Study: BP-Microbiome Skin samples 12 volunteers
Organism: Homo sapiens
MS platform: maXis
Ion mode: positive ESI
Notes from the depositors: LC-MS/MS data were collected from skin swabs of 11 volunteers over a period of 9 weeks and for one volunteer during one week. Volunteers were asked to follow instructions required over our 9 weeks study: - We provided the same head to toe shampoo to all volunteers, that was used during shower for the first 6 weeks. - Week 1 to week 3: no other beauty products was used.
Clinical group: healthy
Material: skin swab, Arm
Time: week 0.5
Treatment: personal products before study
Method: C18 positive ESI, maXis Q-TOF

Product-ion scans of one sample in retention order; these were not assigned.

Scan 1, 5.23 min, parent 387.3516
97.0603:27 123.0450:27 146.0190:32 153.0907:38 160.0995:33 189.1434:25 196.1349:36 202.9219:33 233.1264:33 239.1505:37 260.9525:37 268.2655:100 269.2750:28 281.1495:25 341.2371:25 352.2049:30 371.2084:33 387.3544:48

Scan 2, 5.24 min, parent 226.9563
90.9718:100 111.0803:76 115.0692:80 124.0361:63 134.8866:56 143.1148:100 169.9859:64 185.1970:87 186.0990:27 191.1747:56 209.1481:56 209.1970:76 211.0932:60

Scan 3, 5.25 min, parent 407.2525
101.8999:22 113.0543:22 115.0350:24 121.0379:86 139.0454:25 203.0662:22 223.1786:21 251.0447:21 257.0619:21 263.2245:24 271.2055:22 343.7939:22 371.8225:22 387.2241:27 389.2415:85 390.2418:35 393.3113:23 407.2552:100

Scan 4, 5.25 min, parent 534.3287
140.1079:66 183.1143:66 200.0997:76 228.1328:83 243.2071:74 308.1064:83 311.1708:62 319.2070:73 333.2020:62 371.2171:66 387.2202:65 396.1749:57 419.2456:63 453.2625:89 474.1260:93 487.3371:59 531.2485:59 532.2571:100

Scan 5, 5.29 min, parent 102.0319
79.0165:40 80.0148:31 84.9578:27 88.0240:100 97.0299:42

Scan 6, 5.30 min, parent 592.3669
171.1055:47 177.1141:39 189.1072:54 227.1255:80 245.1429:74 369.2217:64 387.2367:49 399.2615:42 401.2559:46 415.2300:100 419.2293:46 539.3181:71 539.6852:44 557.3146:43 557.3465:53 575.3383:42 576.3398:43 579.2861:38

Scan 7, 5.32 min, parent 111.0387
87.0057:100 88.0206:40 99.0139:41 99.1357:25 102.0326:44 108.9535:41

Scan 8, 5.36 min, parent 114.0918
84.9561:17 114.0908:100

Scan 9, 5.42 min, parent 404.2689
125.0901:38 128.0580:37 151.1097:35 168.1351:41 189.1133:45 221.9568:36 222.9175:36 225.1372:42 242.1728:41 260.9428:45 266.1452:33 329.1251:41 339.2753:33 367.0351:35 369.2303:33 387.2021:65 387.2383:100 402.3042:32

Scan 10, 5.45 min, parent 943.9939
129.0586:27 283.1494:25 337.0630:26 363.1525:25 463.2415:22 503.1433:20 531.2894:29 578.3005:20 581.3546:24 631.3139:23 664.7010:32 724.2003:22 745.5189:31 776.2422:30 782.5581:24 790.8831:20 792.3149:23 944.0005:100

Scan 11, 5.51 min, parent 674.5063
175.1346:100 221.1313:65 246.1302:65 257.1895:65 275.1056:65 331.1623:78 353.1980:61 384.2764:66 407.2733:78 407.3002:72 485.2856:69 505.3090:70 578.3395:68 589.2525:71 614.8106:62 616.2903:62 657.4927:65 672.4173:64

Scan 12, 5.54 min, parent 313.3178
105.0260:16 105.0667:19 135.1139:18 147.1162:19 149.0597:22 179.1118:15 192.0992:19 193.1531:22 215.1385:20 243.2255:31 248.8853:23 268.2589:44 269.2649:21 271.2381:18 295.1664:22 297.1849:16 304.1098:18 313.3222:100

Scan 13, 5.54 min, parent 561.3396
205.1621:43 236.0889:50 251.1711:43 253.0708:66 259.1313:58 314.9941:42 319.2245:44 340.9393:44 345.1913:100 345.2217:44 361.2003:46 445.2647:42 448.2565:52 455.9071:43 523.1143:50 538.3372:50 559.3689:68 561.3447:45

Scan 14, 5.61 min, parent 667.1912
130.1701:22 149.0591:25 157.0766:23 172.1415:22 183.1226:23 185.0079:22 209.1109:23 311.1311:19 314.8925:20 337.1022:21 339.2023:20 353.0783:100 354.0590:20 355.0637:30 355.0938:19 401.1888:20 449.3440:20 529.3265:20

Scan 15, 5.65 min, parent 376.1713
91.0571:62 98.1010:48 107.0876:62 117.0673:40 149.0574:100 150.0594:52 173.1259:41 225.1788:31 295.1836:43 295.2314:53 309.2065:37 332.2954:27 341.1414:41 343.2007:15 357.2330:13 359.1577:40 362.3349:32 374.2260:16

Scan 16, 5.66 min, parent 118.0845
103.2711:1 106.5350:3 118.0854:100

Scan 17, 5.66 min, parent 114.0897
112.3957:21 112.4421:20 114.0923:100

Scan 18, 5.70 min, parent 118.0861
84.4289:20 118.0856:100

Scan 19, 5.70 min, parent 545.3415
107.0814:65 113.1366:69 123.0792:66 161.0981:65 171.0942:92 171.1306:66 177.0452:70 208.1371:72 233.0806:70 261.0549:82 267.1544:63 273.1338:75 290.1738:94 464.8775:70 475.2345:65 509.3698:73 510.2945:100 528.6533:77

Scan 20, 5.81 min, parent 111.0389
91.0269:100 95.9998:85 97.0330:83 99.0091:80 109.0428:100

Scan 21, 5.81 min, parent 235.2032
137.0565:62 163.1336:51 203.0864:10 217.1908:35 235.2028:100

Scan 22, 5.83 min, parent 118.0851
96.2373:25 113.7230:14 118.0835:100

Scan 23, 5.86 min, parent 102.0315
88.0228:100 97.0311:48 99.5237:27

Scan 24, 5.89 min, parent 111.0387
82.0187:77 86.9994:100 88.0210:81 99.0094:48 109.0197:93

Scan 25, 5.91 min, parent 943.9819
140.0642:80 217.1167:65 273.1858:73 298.1447:60 363.1708:63 405.1349:61 419.2283:68 439.2104:78 482.3413:72 514.3116:61 520.2392:63 587.3606:60 708.7358:78 876.3770:100 880.0178:66 909.5777:63 924.0482:67 942.4067:67

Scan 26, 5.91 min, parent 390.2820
95.0474:46 101.0566:47 105.0726:50 110.0911:40 111.0435:78 167.0254:40 179.1807:38 195.1222:37 209.1935:40 227.1905:44 263.2303:48 276.9213:47 311.2612:47 331.1179:41 333.1903:50 346.9111:37 355.1574:52 355.2565:100

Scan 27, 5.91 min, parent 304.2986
89.0591:21 91.0512:98 111.1135:86 112.1195:84 113.0630:70 132.0042:17 159.1207:100 189.0990:87 199.1689:90 212.2251:73 215.0769:67 229.1784:54

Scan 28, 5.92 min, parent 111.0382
79.0182:100 87.0036:90 88.0190:96 90.0090:81 92.0269:78 96.0053:100 99.0086:65 99.0324:32 100.0022:32 100.0161:50 100.0320:60 111.0402:76

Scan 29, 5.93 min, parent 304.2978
87.9983:12 91.0552:21 92.0573:12 111.1109:15 113.0538:10 151.0332:10 199.1679:14 212.2316:44 213.2323:10 215.2428:9 232.1611:13 250.2285:13 263.1041:10 268.2399:12 279.0455:14 289.1442:11 290.1830:12 304.2952:100

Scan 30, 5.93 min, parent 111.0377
88.0207:100 96.0032:37

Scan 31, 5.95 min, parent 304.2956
86.0917:13 91.0511:12 91.0701:17 113.0647:14 191.0667:9 212.2330:28 212.2608:11 213.2288:15 220.9559:15 231.0689:10 256.0833:14 279.9329:10 286.1470:16 287.6960:9 288.1142:10 290.1627:12 302.3710:12 304.2961:100

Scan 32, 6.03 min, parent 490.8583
136.1038:47 145.1016:100 146.1103:45 148.9402:54 155.1441:61 186.1208:58 209.1252:48 231.1607:49 252.1644:53 262.7089:79 270.1983:60 293.1449:53 357.7634:54 373.2310:47 423.3018:68 487.2805:49 489.2308:53 489.3178:60

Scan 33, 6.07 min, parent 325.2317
135.1128:67 140.9209:55 147.0777:41 165.1249:100 167.0746:83 197.1606:87 231.1030:35 279.2292:55 281.2226:33 281.2859:52 285.2810:53 299.9743:55

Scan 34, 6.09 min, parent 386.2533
95.0834:43 135.0850:48 135.1150:43 152.0958:36 166.0866:36 166.1276:35 223.0773:44 265.9954:33 269.2313:39 282.2667:36 289.2659:100 290.2921:41 310.1822:41 325.1620:43 335.2112:36 353.2720:36 367.2654:34 371.2357:46

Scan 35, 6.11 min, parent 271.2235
82.9412:31 83.0879:26 123.1187:40 124.1222:28 172.1071:20 176.1442:23 177.1615:20 214.9488:19 217.1960:37 218.1903:22 225.9757:49 226.2238:21 236.2139:23 252.1984:25 255.1685:44 255.2097:35 255.2352:17 271.2254:100

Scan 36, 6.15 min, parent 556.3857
85.0677:49 133.0871:72 227.1975:100 229.2062:45 241.1931:45 269.1960:44 270.2244:65 331.2274:42 339.2423:45 353.2055:42 391.2090:46 395.2339:54 405.1082:49 473.2133:40 473.3214:44 495.2069:60 521.3405:47 539.3792:50

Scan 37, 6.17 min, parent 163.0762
84.9559:87 104.0443:100 105.0331:56 143.9926:83

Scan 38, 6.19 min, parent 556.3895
85.1043:43 133.0915:47 149.0903:45 151.0996:35 209.1333:39 221.1309:53 227.1973:100 256.0872:66 257.1891:47 326.8922:45 337.2272:35 350.1702:39 370.1641:46 425.3403:43 445.2729:39 452.2510:39 457.2237:41 556.3859:62

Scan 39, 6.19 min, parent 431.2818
85.0969:23 95.0882:21 122.1062:24 127.0720:18 145.0929:19 151.0947:88 158.9629:19 164.1503:21 165.1630:24 169.0434:28 327.2158:19 333.2963:100 334.2998:42 334.3966:20 371.1822:19 380.7454:19 382.8313:21 397.3109:25

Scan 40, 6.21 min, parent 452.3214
89.0635:62 93.9613:46 101.0926:43 137.1282:49 145.1167:95 155.0719:95 187.1387:49 189.1812:45 317.1868:100 318.2304:52 355.2804:67 371.2624:51 389.2563:53 412.1396:46 435.2341:49 435.2996:95 437.3379:74 452.3165:73

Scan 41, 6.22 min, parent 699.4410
102.0664:44 133.1051:53 146.0955:54 151.0995:52 175.1561:46 201.1243:57 209.1562:43 227.1696:54 227.1935:54 233.1744:53 309.2853:52 367.2094:43 496.2769:49 600.4668:59 605.3986:59 605.4400:50 696.4481:44 699.4435:100

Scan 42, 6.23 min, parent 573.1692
95.0862:20 99.0819:13 143.1073:13 149.0490:14 149.0708:18 223.1723:15 227.1636:13 232.1192:17 233.0894:14 275.1281:13 337.7455:21 433.5173:17 452.1493:13 504.3698:16 505.1545:17 505.1872:13 569.3531:14 573.1626:100

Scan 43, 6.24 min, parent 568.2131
105.0326:23 118.9633:23 133.0837:27 149.0557:100 150.0614:41 193.0842:33 267.1638:24 279.1889:23 342.1182:26 364.2212:27 393.1844:23 407.2025:24 457.2234:26 487.3447:36 488.3757:49 514.3571:27 526.1691:26 566.4857:26

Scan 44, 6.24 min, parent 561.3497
89.0629:75 125.1275:54 160.9869:56 173.0943:82 218.1638:56 240.8808:55 259.1566:54 278.8436:58 282.6876:66 327.1940:59 345.1917:58 425.2293:59 443.1776:54 457.2361:57 465.3540:54 482.4131:100 501.1604:73 541.3019:64

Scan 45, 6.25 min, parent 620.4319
89.0544:30 124.0733:32 133.1004:36 144.9226:33 161.1154:31 163.1018:28 173.1333:32 207.1454:29 227.2029:27 232.1825:27 234.2012:33 268.8591:29 278.2153:48 279.1254:31 322.8533:31 454.2139:31 603.4224:40 620.4250:100

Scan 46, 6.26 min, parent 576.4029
113.1279:67 123.1141:57 127.1143:59 133.0870:92 134.0907:59 135.1032:61 193.0501:57 233.1767:90 278.2167:61 285.2029:60 341.2725:60 416.2091:64 465.3436:59 483.0835:52 509.0678:55 525.2294:51 533.9169:55 559.3986:100

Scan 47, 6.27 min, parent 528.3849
89.0590:56 115.0722:86 117.0894:81 132.1251:59 140.0722:57 173.1228:75 174.1208:57 186.1227:55 251.1951:56 387.2288:92 388.2171:57 389.2385:69 394.7780:57 413.2643:100 445.2698:68 503.3174:63 505.3205:57 515.3487:62

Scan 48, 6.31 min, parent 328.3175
106.0473:43 113.0649:62 126.8931:43 152.1428:30 201.1079:58 202.1581:54 267.2003:43 271.0715:51 293.2130:46 294.1704:33 295.2078:46 309.2033:45 310.3056:100 310.3324:93 311.2482:59 311.3289:70 313.1415:38 328.3210:83

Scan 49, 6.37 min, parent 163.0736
105.0310:55 135.1151:21 143.9959:21 157.0239:2 163.0735:100

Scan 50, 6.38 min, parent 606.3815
117.0909:45 133.0820:57 160.1130:67 175.1432:49 227.2518:52 247.2087:45 250.9342:44 281.1524:50 283.2664:44 320.1877:53 359.2307:84 376.2784:47 380.3383:46 485.2587:49 509.3924:86 526.4293:100 527.4352:59 599.3929:76

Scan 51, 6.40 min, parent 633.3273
195.0564:13 231.1337:13 243.1393:15 283.1702:15 338.1122:15 343.2124:17 354.2304:15 372.1645:13 374.0999:13 435.2633:19 513.3481:18 535.1698:13 556.4559:15 559.2151:17 574.3027:14 629.0648:17 631.3306:14 633.3226:100

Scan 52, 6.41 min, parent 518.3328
97.1074:62 102.0708:70 108.0983:67 121.0673:58 177.1017:100 190.0853:62 197.1052:68 223.1642:59 239.1505:92 257.1102:58 263.2346:61 311.6870:57 401.2646:59 438.3777:95 439.3843:65 481.2656:62 511.3426:60 516.3633:61

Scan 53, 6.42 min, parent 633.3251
87.0451:14 113.0944:14 120.0001:12 131.0674:13 133.0894:36 135.1129:12 221.1253:14 224.0764:16 265.1050:13 278.1574:12 316.0608:16 317.1822:17 513.3691:16 513.4252:18 521.2397:13 550.3597:12 625.8956:13 633.3281:100

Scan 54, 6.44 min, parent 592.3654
123.0372:16 125.0898:15 133.0844:17 147.0848:18 161.1162:14 177.1107:22 213.2182:26 324.9433:26 355.2514:21 495.3937:53 496.3820:20 512.4140:100 513.4198:51 513.4868:26 561.7265:16 582.3996:14 589.3013:36 590.3328:22

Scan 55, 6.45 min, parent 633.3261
87.0501:17 133.0877:31 140.0701:19 158.9779:15 177.1105:16 213.2443:17 292.1886:17 372.1786:16 395.1897:16 404.2235:19 539.4076:16 540.0494:17 556.4502:100 613.4349:24 621.8586:15 625.9310:22 630.4698:21 633.3195:80

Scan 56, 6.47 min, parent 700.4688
117.0940:12 133.0854:19 165.0836:9 177.1124:9 195.1282:11 205.0455:10 213.2155:10 226.9572:9 227.1992:17 316.3046:12 372.2366:11 389.2687:10 395.2060:10 600.4730:29 601.4686:13 605.4224:100 606.4115:17 619.4504:16

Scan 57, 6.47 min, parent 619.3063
133.0824:63 137.0981:40 188.1057:47 243.1822:42 250.0377:40 266.2130:43 269.2055:44 288.1760:52 299.2930:45 313.2079:47 371.2094:43 393.9699:47 420.3493:48 458.3045:47 499.3619:41 601.3684:45 617.3540:44 619.3043:100

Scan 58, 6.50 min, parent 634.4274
89.0621:63 95.0863:88 97.0954:62 121.0760:66 123.0858:66 124.0781:88 194.1380:63 216.1194:73 247.0914:72 266.2357:62 282.1935:69 309.1813:72 310.2665:63 313.7323:71 557.4100:73 562.8630:71 563.8823:74 634.4229:100

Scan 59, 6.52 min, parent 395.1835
113.0563:32 127.0744:33 129.0586:36 153.0536:32 155.1736:25 169.0953:30 195.0754:30 201.1443:29 227.2043:33 263.1599:26 269.2642:30 270.1098:28 311.2583:30 336.2024:32 337.1946:26 342.2437:29 393.3506:25 395.1797:100

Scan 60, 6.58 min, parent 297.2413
90.9775:53 109.1037:44 111.1054:46 121.0958:40 122.9117:38 127.1103:77 133.0985:36 140.1456:43 168.0371:43 170.1295:39 179.1412:51 209.1545:41 243.2474:39 259.2403:43 262.2353:41 263.2374:39 279.2274:100 281.2494:47

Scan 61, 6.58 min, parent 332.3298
91.0534:21 121.1045:12 123.1190:17 129.0497:14 149.0566:16 161.1285:13 176.9898:14 191.1691:12 215.1766:12 223.2024:12 240.2702:19 241.2702:15 253.2039:13 283.7889:19 293.7407:15 295.2657:13 297.2366:12 332.3272:100

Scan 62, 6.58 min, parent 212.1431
148.9619:24 149.0590:37 159.0083:16 175.9889:31 177.0163:13 192.1048:21 195.1143:21 195.1220:20 195.1783:33 196.0040:16 212.1397:100

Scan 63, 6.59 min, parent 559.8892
89.0574:76 95.0515:78 101.1019:91 131.0333:78 175.1363:90 177.1327:100 241.1158:82 261.1290:74 288.9123:72 307.1162:71 328.7427:84 358.1355:76 369.2167:73 396.2739:79 426.7688:67 462.3139:79 485.3380:71 498.3350:70

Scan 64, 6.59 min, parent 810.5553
99.0425:55 123.0771:55 133.0801:76 177.1071:100 208.0971:44 211.1220:51 241.1807:50 247.2134:59 255.1912:45 283.2634:45 299.2106:52 343.0756:44 435.2169:44 455.3007:50 457.2115:45 496.9734:45 807.5242:50 810.5450:65

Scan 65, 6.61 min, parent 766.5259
113.0565:35 117.0933:41 131.0698:39 133.0821:63 133.0900:41 175.1146:48 176.1579:42 191.0265:37 308.8750:34 356.2048:35 417.2215:42 431.2906:42 449.3678:62 547.3517:34 580.8383:38 764.5004:34 764.6945:35 766.5320:100

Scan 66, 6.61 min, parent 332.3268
115.0714:39 133.0895:55 135.0761:55 149.0582:100 240.2587:39 272.1889:36 302.6976:15 314.2401:34 330.0745:23

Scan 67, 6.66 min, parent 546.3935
118.9677:31 121.0677:42 131.0581:29 177.1078:46 188.1000:34 209.1103:32 276.1579:29 285.8517:33 287.1708:39 341.2143:30 355.9149:29 378.8933:31 403.2340:32 484.3479:29 521.1877:33 529.3661:84 530.3824:84 546.3952:100

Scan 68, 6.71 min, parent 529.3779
99.0463:62 99.1136:87 113.0224:67 133.0809:71 151.1132:89 177.1086:100 218.1287:71 230.1577:89 233.0682:67 292.2463:62 305.7341:77 413.2677:68 428.7375:66 458.3209:66 506.7658:79 512.8794:70 521.8551:76 523.3093:84

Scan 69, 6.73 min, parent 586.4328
116.0906:65 118.1020:67 187.1525:68 212.1543:65 239.1502:58 241.1687:65 241.2126:63 241.2330:68 308.2493:64 308.7137:62 336.7529:60 358.2505:59 391.3108:61 439.2863:63 484.3308:60 505.3262:100 570.4109:89 580.9138:68

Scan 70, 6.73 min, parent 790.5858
87.0501:36 99.1196:48 102.0665:34 118.0869:33 124.0825:36 131.0605:35 133.0842:98 184.2160:34 197.1047:37 271.2512:34 379.1762:33 393.0036:40 519.3382:33 591.3529:33 671.3807:35 756.4692:33 774.5684:40 790.5933:100

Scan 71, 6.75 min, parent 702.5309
89.0611:41 146.0956:52 164.0943:56 177.1098:71 210.1120:38 221.1420:48 227.0649:42 229.2118:37 229.8021:37 281.2343:56 302.0193:38 335.2078:40 355.3302:37 361.2077:59 561.3498:37 685.5042:49 686.5220:47 702.5367:100

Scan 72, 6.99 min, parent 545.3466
123.0372:47 133.0895:58 136.1337:43 158.9554:41 177.1271:50 217.1199:39 241.1556:50 250.1412:58 261.1479:47 263.2274:44 329.1997:73 337.2454:40 387.2627:39 396.2535:41 431.3142:47 497.1811:48 509.3201:41 545.3461:100

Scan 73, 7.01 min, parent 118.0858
80.2976:33 118.0854:100

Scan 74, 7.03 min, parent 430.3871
89.0516:18 94.8556:20 119.9649:16 133.0836:19 185.0775:19 298.2958:19 299.2648:19 311.2933:100 312.2975:61 312.3740:23 327.3089:17 329.1962:22 383.1693:18 383.2238:17 395.2723:19 413.2841:19 428.3750:19 430.3833:87
